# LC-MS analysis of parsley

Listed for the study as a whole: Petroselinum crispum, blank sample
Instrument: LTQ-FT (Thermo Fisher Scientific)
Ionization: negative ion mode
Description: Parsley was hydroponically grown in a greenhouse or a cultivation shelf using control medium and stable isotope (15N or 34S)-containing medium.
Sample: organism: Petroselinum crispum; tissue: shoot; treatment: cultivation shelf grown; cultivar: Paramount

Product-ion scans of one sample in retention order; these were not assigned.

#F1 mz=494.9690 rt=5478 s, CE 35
- +++ (30-100%): 431.0216
- ++ (5-30%): 255.2678

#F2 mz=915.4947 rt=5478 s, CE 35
- +++ (30-100%): 748.4542,818.2859,870.3721,898.6824
- ++ (5-30%): 406.0777,533.0972,564.3462,572.2527,616.3765,620.4503,655.3349,714.1066,754.2324,780.7940,826.5853,854.7260,872.0209,874.2839,897.7188,899.4631,906.9965

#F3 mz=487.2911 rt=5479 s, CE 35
- +++ (30-100%): 425.3704,469.4061
- ++ (5-30%): 251.3131,371.1263,415.3337,422.4601,441.0006,441.6783,443.4154,470.2213
- + (0-5%): 159.8066,204.9279,233.2384,241.2763,279.0176,281.0570,284.2042,297.2073,370.3221,388.2632,409.2680,424.4163,430.2415,452.2936,467.0639,471.4660

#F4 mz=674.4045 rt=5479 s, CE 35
- +++ (30-100%): 215.1714,279.3257,476.3646
- ++ (5-30%): 412.3674,458.2678,628.2693
- + (0-5%): 195.2484,351.2552,394.2838,562.4130,656.3790

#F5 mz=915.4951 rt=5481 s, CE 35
- +++ (30-100%): 870.2716,898.9651
- ++ (5-30%): 518.8049,555.1349,682.3950,704.7956,733.5501,754.6420,842.7267,848.3234,853.3470,860.5298,871.8895,878.2687,883.7159,897.9041
- + (0-5%): 527.2359,655.7387,880.1926

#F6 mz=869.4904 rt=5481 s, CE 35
- +++ (30-100%): 277.2408,379.2206,397.3034,591.3499,609.2316,657.0848
- ++ (5-30%): 287.1863,415.2179,471.4744,538.3915,590.7215,675.0446,823.6116,825.1078,851.6697,852.5217
- + (0-5%): 258.8873,319.0387,373.3348,499.1404,507.4741,533.4636,547.5655,589.1698,598.3081,607.4249,608.5396,720.6177,727.9225,739.2360,785.7565,802.8388,811.6625,833.5380,850.3985

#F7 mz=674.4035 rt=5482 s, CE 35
- +++ (30-100%): 215.2079,279.2596,476.3894
- ++ (5-30%): 628.1630
- + (0-5%): 412.2912,458.3893,656.5060

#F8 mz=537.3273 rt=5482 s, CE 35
- +++ (30-100%): 491.1850
- ++ (5-30%): 519.3977
- + (0-5%): 209.0934,253.3113,257.1021,261.1769,357.2798,379.2770,452.4050,493.3960,521.7366

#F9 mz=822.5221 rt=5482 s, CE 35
- +++ (30-100%): 762.4643
- + (0-5%): 776.8659,784.6858,789.7867,807.8982

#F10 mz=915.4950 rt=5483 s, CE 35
- +++ (30-100%): 543.0389,870.5331,872.0486
- ++ (5-30%): 293.3642,383.2208,573.8478,586.4882,587.3216,769.8382,829.6584,838.2029,857.8040,863.9722,897.2048,898.5333

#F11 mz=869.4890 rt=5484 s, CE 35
- +++ (30-100%): 379.0069,397.1677,591.2397,609.2980,657.2885
- ++ (5-30%): 323.1317,415.1853,590.5461,675.2080,851.1819
- + (0-5%): 253.2238,258.7378,287.3121,304.9263,319.3676,529.7463,579.5930,583.5271,599.3450,605.7410,705.1055,738.0190,752.3500,806.5573,815.7385,825.3641,846.7442

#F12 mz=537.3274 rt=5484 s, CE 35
- +++ (30-100%): 491.1768
- ++ (5-30%): 253.1916,255.3002,449.2729,519.4650
- + (0-5%): 235.0687,277.1317,405.3994,435.3324,465.2417,495.0045,499.3001,521.5095

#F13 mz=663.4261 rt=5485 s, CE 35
- +++ (30-100%): 483.4639,541.4127,559.4040,617.2381,627.1339
- ++ (5-30%): 221.2110,417.6625,463.0847,491.2379,501.2345,523.6658,572.8676,598.9719,599.6528,603.0008,605.0447,605.7880,608.9608,619.4503,621.3491,634.9448,645.3461
- + (0-5%): 269.2577,319.9314,367.4156,391.4176,405.2771,425.3140,441.0828,505.7359,563.4636,575.2032,593.3772,595.2455,646.2756,647.3607

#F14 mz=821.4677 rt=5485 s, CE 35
- +++ (30-100%): 762.4608
- + (0-5%): 731.5969,804.3747

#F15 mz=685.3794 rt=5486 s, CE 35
- +++ (30-100%): 277.3329,513.1678,620.9288
- ++ (5-30%): 639.0460
- + (0-5%): 253.1548

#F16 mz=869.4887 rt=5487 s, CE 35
- +++ (30-100%): 379.1902,397.2648,591.2405,609.2823,657.2407,675.2300
- ++ (5-30%): 277.2173,287.0576,301.1716,305.0792,361.2543,415.2004,455.3553,505.3067,538.6533,801.6328,823.2183,851.6176
- + (0-5%): 318.0869,319.3140,443.4781,541.6268,555.2797,573.0383,589.1422,599.4736,671.8399,677.7779,764.8631,765.9560,786.7169,833.2369,850.4507

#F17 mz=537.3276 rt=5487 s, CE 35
- +++ (30-100%): 255.2490,491.0847
- ++ (5-30%): 253.2550,270.0408,317.1731,373.4581,407.1995,477.2933,519.5343,521.6482
- + (0-5%): 259.1180,450.4124,453.2433,460.7272,466.1109,470.0453,501.5468,507.0726

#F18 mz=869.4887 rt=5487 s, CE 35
- +++ (30-100%): 379.1107,397.1915,591.3695,592.3216,609.2260,657.2876,658.1155,676.1760,851.8622
- ++ (5-30%): 258.9394,277.1920,278.3068,287.7513,324.1976,361.1099,380.3362,415.3637,489.4365,610.2796,675.3661,682.2664,786.3334,787.6003,808.5291,824.6261,836.2943,852.5970
- + (0-5%): 301.0251,305.9052,323.1709,329.6649,443.2791,613.7016,664.4937,728.3126,770.4011

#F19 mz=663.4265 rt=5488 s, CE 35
- +++ (30-100%): 559.3355,617.1964
- ++ (5-30%): 309.2524,483.3746,500.9614,541.3343,581.3487,598.5932,599.6031,619.4665,635.2175,641.2227
- + (0-5%): 277.8751,303.2426,343.3684,349.2971,383.7449,398.9739,445.2774,465.0587,477.3401,495.2269,523.5780,547.4800,575.6602,576.9935,605.7234,607.7397,624.7605,627.8711,628.5804,631.4759,646.3073,647.4089

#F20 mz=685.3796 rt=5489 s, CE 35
- +++ (30-100%): 277.2938,513.3105,621.1555
- ++ (5-30%): 253.1480,512.6752,638.9880
- + (0-5%): 235.1479,361.0866,495.1611,653.2342,667.4686,669.2962

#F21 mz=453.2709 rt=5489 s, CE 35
- +++ (30-100%): 407.3362
- ++ (5-30%): 435.1464
- + (0-5%): 351.2379

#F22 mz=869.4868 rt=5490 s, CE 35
- +++ (30-100%): 379.1734,397.2944,398.1570,591.3788,592.3739,658.1276,675.4264
- ++ (5-30%): 277.2493,278.3363,280.1348,292.3418,301.0742,320.3637,360.7338,380.2621,415.1722,444.7440,453.1969,489.4609,607.3853,609.4838,610.3196,612.1594,657.3007,720.8057,787.0389,807.5558,824.9346,836.5739,842.3433,851.8925,852.8110
- + (0-5%): 305.1779,315.0593,333.3683,481.5148

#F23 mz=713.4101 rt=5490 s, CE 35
- +++ (30-100%): 277.2795,513.0942,666.8677,667.5145
- ++ (5-30%): 306.0283,325.3531,403.3679,428.8404,433.3121,459.6871,462.9878,467.6996,477.2459,487.2502,509.2166,513.7295,532.2668,599.2446,612.4484,619.4135,629.4235,632.2475,645.4133,650.7300,653.7134,663.2881,668.4148,670.6402,695.5602,696.8709
- + (0-5%): 283.0988,434.1372,530.3943,533.1718,672.9000,698.7793

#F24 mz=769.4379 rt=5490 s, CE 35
- +++ (30-100%): 518.9455,639.6667,661.4411,685.2277,687.5005,725.3809,733.2975
- ++ (5-30%): 358.2448,418.9451,437.2219,499.1096,567.4822,583.6205,587.1129,651.4271,665.4881,685.8710,699.8679,700.9264,722.7910,750.0433,751.4164,752.2336

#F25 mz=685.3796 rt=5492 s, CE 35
- +++ (30-100%): 277.3250,513.1971,621.2087
- ++ (5-30%): 253.2463,639.0456,667.3631
- + (0-5%): 361.1249,377.3007,429.2120,495.2394,585.2423,625.3411,653.3701,659.3622,666.4452,668.5013

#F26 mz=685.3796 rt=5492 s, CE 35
- +++ (30-100%): 277.3058,278.2615,513.1053,514.3127,622.2344
- ++ (5-30%): 309.7203,339.1067,344.4154,600.5635,621.0337,625.0629,639.5161,640.2347,642.4961,654.7057,668.1849
- + (0-5%): 233.2971,285.8561,379.3419,390.4305,414.8523,429.3284,437.3665,447.7776,464.4371,498.5027,537.7543,567.6585,614.6935,627.8546,628.8884,650.4550

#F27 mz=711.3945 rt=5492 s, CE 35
- +++ (30-100%): 665.3487
- ++ (5-30%): 249.2043
- + (0-5%): 431.5248,460.2877,557.5262,693.1162

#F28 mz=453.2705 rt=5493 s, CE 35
- +++ (30-100%): 407.3417
- + (0-5%): 351.2690,435.2140

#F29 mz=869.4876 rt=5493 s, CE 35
- +++ (30-100%): 277.2556,379.1537,397.3234,398.2365,591.2105,592.3474,657.2504,824.1946,826.4438,852.1887
- ++ (5-30%): 278.1909,319.3810,380.2114,415.4033,443.4924,499.1590,539.9127,609.5081,610.3708,658.1395,675.2157,676.0566,693.9606,702.1548,740.1241,754.3974,763.2764,769.1021,778.0838,837.4378,842.5604
- + (0-5%): 256.2227,409.1169,566.4348,599.3327,677.6111

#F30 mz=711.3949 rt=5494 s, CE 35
- +++ (30-100%): 665.4214
- ++ (5-30%): 249.2924,433.1984,664.6870
- + (0-5%): 362.1401,415.0374,611.1701,693.3055,703.6119

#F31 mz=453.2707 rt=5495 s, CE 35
- +++ (30-100%): 407.3483
- ++ (5-30%): 435.0728
- + (0-5%): 351.1727

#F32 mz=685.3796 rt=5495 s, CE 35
- +++ (30-100%): 235.1092,277.2868,278.2920,514.1303,622.1367,640.3287,668.5024
- ++ (5-30%): 253.0361,254.0986,324.1893,361.2850,373.0310,374.0258,443.1055,448.3120,459.3787,483.5138,513.1469,516.4797,540.8310,568.1762,570.4312,586.5090,597.9163,602.2311,604.9468,609.4987,627.3710,642.5803,650.3021,654.4405,667.5620
- + (0-5%): 326.9307,481.5397,643.4266,671.0679

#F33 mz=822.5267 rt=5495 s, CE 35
- +++ (30-100%): 762.5489
- ++ (5-30%): 776.2879,778.4835,804.6514
- + (0-5%): 492.3102,786.8475,787.9005

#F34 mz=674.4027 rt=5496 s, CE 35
- +++ (30-100%): 215.0801,279.3215,280.3458
- ++ (5-30%): 216.1888,476.5443,477.3527,628.9613,640.4818
- + (0-5%): 288.0748,351.2067,394.0335,395.2543,412.4023,413.2944,458.2347,557.2314,565.5753,585.8314,657.4078

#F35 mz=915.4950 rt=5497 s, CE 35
- +++ (30-100%): 748.7358,855.2497,896.8512
- ++ (5-30%): 465.3040,617.3019,668.9188,704.5001,729.6274,741.7245,787.3323,791.0834,813.1650,835.7196,841.2725,846.0268,847.3144,869.4479,872.0887,872.8483,899.1752
- + (0-5%): 913.6135

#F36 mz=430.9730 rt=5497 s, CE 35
- +++ (30-100%): 169.0036,281.0767
- ++ (5-30%): 145.0193,230.9561,385.0474,412.4041,413.4489
- + (0-5%): 219.0702,269.2194,305.2822,339.2973,343.4081,345.2891,383.9576,386.1349,387.1119,411.1547

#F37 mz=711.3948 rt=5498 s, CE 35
- +++ (30-100%): 665.2485
- ++ (5-30%): 249.2846
- + (0-5%): 415.2897,433.1183

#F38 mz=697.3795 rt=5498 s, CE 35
- +++ (30-100%): 513.2067,651.2214
- ++ (5-30%): 253.1242,563.9050,678.6731,679.6994
- + (0-5%): 279.3253,359.2164,391.4374,409.3256,432.9766,444.9083,499.3972,549.7911,595.3294,613.2815,633.7283,650.1337

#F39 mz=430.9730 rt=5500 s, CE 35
- +++ (30-100%): 168.9045,281.0799
- ++ (5-30%): 231.1244,385.1016,413.4501
- + (0-5%): 144.9572,180.9180,218.9646,269.0645,281.8876,331.1542,347.0410,386.2853,412.2599,415.3763

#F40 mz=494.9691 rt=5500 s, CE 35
- +++ (30-100%): 431.0291
- ++ (5-30%): 255.2693
